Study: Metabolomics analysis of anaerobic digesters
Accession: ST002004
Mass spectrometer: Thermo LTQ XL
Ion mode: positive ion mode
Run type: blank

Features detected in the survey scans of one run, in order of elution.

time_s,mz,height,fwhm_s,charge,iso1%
161,286.108,1.2e4,5,-,-
162,81.044,7.7e3,24,-,-
163,114.091,1.3e4,18,-,-
163,325.072,1.3e4,74,-,-
166,164.110,1.5e5,20,-,-
166,82.052,7.7e3,16,-,-
166,80.993,7.2e3,13,-,-
166,181.028,6.0e3,8,-,-
167,59.060,3.6e5,11,-,-
167,88.075,3.6e5,6,-,-
167,112.895,1.6e4,39,-,-
167,139.914,8.1e3,11,-,-
168,152.959,1.5e4,5,-,-
168,479.276,4.5e3,28,-,-
169,268.096,1.6e4,10,-,-
169,114.091,1.5e4,22,-,-
169,165.113,9.0e3,30,-,-
169,246.206,7.4e3,13,-,-
169,711.070,5.7e3,34,-,-
169,286.127,4.5e3,21,-,-
170,168.068,4.8e3,47,-,-
171,210.993,5.7e3,14,-,-
171,95.024,5.7e3,50,-,-
172,96.921,9.8e3,13,-,-
173,60.044,3.3e5,6,-,-
173,120.966,9.0e3,10,-,-
173,300.201,8.0e3,18,-,-
173,59.060,3.1e5,4,-,-
175,104.992,1.1e4,9,-,-
175,56.049,6.0e3,38,-,-
175,286.098,5.0e3,11,-,-
176,59.060,3.6e5,12,-,-
176,60.044,3.3e5,4,-,-
177,105.042,1.1e4,7,-,-
177,100.112,6.6e3,58,-,-
179,286.108,1.4e4,25,-,-
181,397.294,8.6e3,65,-,-
181,333.300,5.1e3,11,-,-
182,88.075,3.7e5,8,-,-
182,60.044,3.5e5,5,-,-
